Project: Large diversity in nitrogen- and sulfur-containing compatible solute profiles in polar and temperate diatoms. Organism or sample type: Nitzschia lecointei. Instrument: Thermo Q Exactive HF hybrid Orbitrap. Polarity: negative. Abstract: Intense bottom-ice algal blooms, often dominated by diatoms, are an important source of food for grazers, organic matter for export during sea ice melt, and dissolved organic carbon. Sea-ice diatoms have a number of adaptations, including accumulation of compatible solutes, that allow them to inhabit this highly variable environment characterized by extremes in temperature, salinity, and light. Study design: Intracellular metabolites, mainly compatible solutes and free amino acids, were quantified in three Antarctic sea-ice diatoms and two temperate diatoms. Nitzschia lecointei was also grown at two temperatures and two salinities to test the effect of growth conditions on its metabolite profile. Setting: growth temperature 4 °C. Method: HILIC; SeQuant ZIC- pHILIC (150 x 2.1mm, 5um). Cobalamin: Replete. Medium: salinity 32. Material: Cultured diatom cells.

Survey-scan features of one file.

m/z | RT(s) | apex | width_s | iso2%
210.059 | 4 | 1.1e7 | 3 | -
141.001 | 4 | 1.6e6 | 4 | -
226.054 | 4 | 1.5e6 | 4 | -
182.027 | 4 | 1.1e6 | 4 | -
61.987 | 5 | 5.0e7 | 4 | -
83.024 | 5 | 1.9e7 | 5 | -
80.964 | 5 | 1.4e7 | 3 | -
85.998 | 5 | 1.1e7 | 3 | -
68.013 | 5 | 9.5e6 | 4 | -
122.035 | 5 | 7.9e6 | 5 | -
145.051 | 5 | 7.9e6 | 5 | -
92.024 | 5 | 7.6e6 | 3 | -
131.035 | 5 | 6.7e6 | 3 | -
82.029 | 5 | 4.7e6 | 3 | -
108.019 | 5 | 3.4e6 | 3 | -
159.067 | 5 | 3.3e6 | 5 | -
86.024 | 5 | 3.3e6 | 3 | -
98.024 | 5 | 2.7e6 | 3 | -
69.008 | 5 | 2.5e6 | 5 | -
75.008 | 5 | 2.0e6 | 3 | -
184.007 | 5 | 1.5e6 | 6 | -
94.029 | 5 | 1.4e6 | 3 | -
72.992 | 5 | 1.3e6 | 3 | -
114.019 | 5 | 1.3e6 | 5 | -
88.987 | 5 | 1.2e6 | 5 | -
74.023 | 5 | 1.1e6 | 4 | -
87.008 | 5 | 9.4e5 | 3 | -
169.051 | 5 | 8.4e5 | 5 | -
72.008 | 5 | 8.4e5 | 3 | -
126.030 | 5 | 8.3e5 | 5 | -
100.003 | 5 | 7.7e5 | 4 | -
115.920 | 5 | 7.0e5 | 3 | -
154.061 | 5 | 6.9e5 | 5 | -
116.927 | 6 | 2.0e7 | 4 | -
156.012 | 6 | 1.7e7 | 47 | 4
71.013 | 6 | 1.1e7 | 3 | -
60.008 | 6 | 5.2e6 | 7 | -
96.959 | 6 | 4.5e6 | 4 | -
117.928 | 6 | 2.4e6 | 3 | -
96.008 | 6 | 2.3e6 | 3 | -
85.028 | 6 | 2.2e6 | 4 | -
216.853 | 6 | 1.9e6 | 3 | -
99.925 | 6 | 1.2e6 | 4 | -
73.028 | 6 | 1.1e6 | 3 | -
115.003 | 6 | 9.9e5 | 4 | -
194.905 | 6 | 9.8e5 | 3 | -
112.998 | 6 | 9.3e5 | 12 | -
283.264 | 10 | 1.2e6 | 156 | -
60.983 | 10 | 1.1e6 | 7 | -
61.000 | 13 | 8.8e5 | 9 | -
61.000 | 15 | 1.2e6 | 44 | -
60.982 | 22 | 7.6e5 | 5 | -
83.024 | 27 | 1.9e6 | 8 | -
61.001 | 27 | 1.2e6 | 16 | -
109.040 | 27 | 1.2e6 | 9 | -
82.040 | 27 | 1.0e6 | 4 | -
61.115 | 27 | 7.0e5 | 30 | -
61.987 | 28 | 5.3e6 | 6 | -
60.983 | 28 | 9.9e5 | 9 | -
106.040 | 29 | 1.0e7 | 6 | -
107.035 | 29 | 1.8e6 | 6 | -
91.029 | 29 | 1.3e6 | 8 | -
132.056 | 29 | 1.3e6 | 7 | -
120.056 | 29 | 8.8e5 | 7 | -
130.040 | 29 | 7.4e5 | 6 | -
105.045 | 29 | 7.0e5 | 6 | -
60.983 | 34 | 1.1e6 | 13 | -
106.040 | 36 | 2.5e6 | 4 | -
107.035 | 43 | 8.6e5 | 7 | -
61.987 | 46 | 4.8e6 | 4 | -
60.983 | 47 | 1.2e6 | 11 | -
106.040 | 48 | 4.8e6 | 5 | -
107.035 | 48 | 9.0e5 | 5 | -
61.987 | 49 | 5.7e6 | 4 | -
60.983 | 54 | 1.0e6 | 16 | -
60.869 | 61 | 7.9e5 | 11 | -
60.869 | 65 | 7.0e5 | 10 | -
212.075 | 66 | 6.8e7 | 470 | 4
61.115 | 66 | 8.2e5 | 14 | -
60.983 | 69 | 1.1e6 | 13 | -
60.983 | 71 | 1.1e6 | 18 | -
61.001 | 72 | 9.6e5 | 15 | -
106.040 | 76 | 5.9e6 | 7 | -
91.029 | 76 | 7.1e5 | 13 | -
82.040 | 76 | 7.1e5 | 6 | -
61.987 | 88 | 5.2e6 | 39 | -
60.967 | 90 | 7.3e5 | 13 | -
106.040 | 93 | 6.0e6 | 6 | -
107.035 | 93 | 1.2e6 | 6 | -
109.040 | 93 | 1.1e6 | 6 | -
82.040 | 93 | 7.2e5 | 5 | -
61.000 | 94 | 1.3e6 | 46 | -
60.983 | 98 | 1.1e6 | 20 | -
61.115 | 98 | 7.3e5 | 18 | -
368.977 | 99 | 8.6e5 | 6 | -
412.967 | 99 | 1.0e6 | 6 | -
106.040 | 103 | 4.7e6 | 5 | -
61.987 | 104 | 4.6e6 | 4 | -
275.202 | 106 | 1.5e6 | 6 | -
315.197 | 107 | 1.3e6 | 6 | -
247.170 | 108 | 7.1e7 | 6 | 1
249.186 | 108 | 6.7e6 | 6 | -
251.202 | 108 | 1.6e6 | 6 | -
118.992 | 108 | 1.1e6 | 5 | -
227.201 | 108 | 1.0e6 | 9 | -
162.982 | 109 | 1.7e6 | 6 | -
317.212 | 109 | 1.2e6 | 6 | -
199.170 | 111 | 1.4e7 | 7 | -
333.208 | 111 | 3.2e6 | 8 | -
60.983 | 111 | 1.0e6 | 11 | -
575.254 | 111 | 6.7e6 | 7 | 8
261.150 | 111 | 1.3e6 | 6 | -
551.254 | 112 | 1.1e6 | 8 | -
337.239 | 113 | 3.5e6 | 9 | -
349.202 | 113 | 1.1e6 | 11 | -
311.187 | 115 | 3.5e6 | 6 | -
171.138 | 115 | 2.2e6 | 8 | -
527.254 | 115 | 1.5e6 | 8 | -
263.165 | 115 | 1.1e6 | 8 | -
355.249 | 116 | 1.1e6 | 8 | -
172.138 | 118 | 2.7e6 | 6 | -
157.123 | 119 | 6.3e6 | 6 | -
61.001 | 121 | 1.1e6 | 5 | -
309.207 | 122 | 7.5e5 | 14 | -
61.987 | 123 | 5.3e6 | 36 | -
143.107 | 124 | 3.0e6 | 7 | -
83.024 | 127 | 1.2e6 | 17 | -
223.134 | 127 | 1.0e6 | 6 | -
129.091 | 131 | 1.3e6 | 6 | -
60.983 | 132 | 1.1e6 | 17 | -
201.149 | 134 | 2.4e6 | 6 | -
61.001 | 135 | 1.3e6 | 13 | -
132.056 | 135 | 7.1e5 | 9 | -
60.869 | 136 | 7.0e5 | 12 | -
106.040 | 144 | 5.5e6 | 4 | -
115.075 | 144 | 2.0e6 | 7 | -
107.035 | 144 | 1.1e6 | 6 | -
132.056 | 144 | 9.0e5 | 4 | -
60.869 | 150 | 7.2e5 | 20 | -
61.115 | 150 | 7.0e5 | 14 | -
61.987 | 152 | 4.8e6 | 22 | -
109.040 | 156 | 9.8e5 | 22 | -
91.029 | 156 | 8.3e5 | 7 | -
106.040 | 156 | 6.2e6 | 7 | -
107.035 | 156 | 1.2e6 | 6 | -
96.959 | 157 | 1.0e6 | 12 | -
94.979 | 159 | 4.1e6 | 167 | -
124.990 | 159 | 1.5e6 | 7 | -
82.040 | 159 | 7.7e5 | 4 | -
61.115 | 159 | 7.3e5 | 11 | -
237.124 | 160 | 8.2e5 | 5 | -
121.028 | 161 | 2.4e7 | 4 | -
91.021 | 161 | 7.6e6 | 5 | -
209.045 | 161 | 3.8e6 | 5 | -
101.060 | 161 | 3.1e6 | 5 | -
318.102 | 161 | 2.4e6 | 4 | -
74.990 | 161 | 9.9e5 | 5 | -
645.314 | 162 | 4.4e6 | 5 | -
172.061 | 162 | 2.1e6 | 3 | -
178.026 | 162 | 1.3e6 | 4 | -
357.062 | 162 | 1.1e6 | 4 | -
60.983 | 163 | 1.2e6 | 10 | -
166.054 | 167 | 1.4e6 | 468 | -
61.001 | 167 | 1.2e6 | 27 | -
61.987 | 168 | 4.9e6 | 17 | -
132.056 | 169 | 7.6e5 | 6 | -
61.987 | 182 | 5.0e6 | 6 | -
60.983 | 184 | 1.2e6 | 9 | -
60.983 | 188 | 1.1e6 | 8 | -
106.040 | 190 | 5.4e6 | 5 | -
83.024 | 190 | 1.5e6 | 7 | -
109.040 | 190 | 1.1e6 | 4 | -
91.029 | 190 | 7.9e5 | 4 | -
60.983 | 191 | 9.5e5 | 4 | -
65.013 | 193 | 9.5e5 | 11 | -
82.953 | 203 | 1.3e6 | 22 | -
255.233 | 207 | 1.3e6 | 430 | -
61.115 | 209 | 7.7e5 | 9 | -
60.983 | 211 | 1.2e6 | 12 | -
61.987 | 213 | 4.8e6 | 18 | -
106.040 | 213 | 3.0e6 | 8 | -
61.001 | 213 | 1.2e6 | 29 | -
107.035 | 220 | 8.5e5 | 4 | -
109.040 | 220 | 7.3e5 | 5 | -
61.987 | 221 | 4.8e6 | 14 | -
60.983 | 221 | 1.1e6 | 10 | -
61.115 | 225 | 7.0e5 | 4 | -
61.115 | 229 | 7.4e5 | 8 | -
60.869 | 229 | 7.1e5 | 14 | -
60.983 | 232 | 1.1e6 | 13 | -
61.002 | 235 | 9.7e5 | 6 | -
61.996 | 237 | 9.6e5 | 486 | -
61.000 | 238 | 1.2e6 | 19 | -
60.983 | 238 | 8.9e5 | 7 | -
209.949 | 241 | 9.6e6 | 25 | 14
61.987 | 242 | 1.1e8 | 19 | 1
146.965 | 242 | 1.9e6 | 25 | -
60.983 | 242 | 1.1e6 | 7 | -
107.035 | 243 | 8.9e5 | 8 | -
106.040 | 244 | 5.3e6 | 9 | -
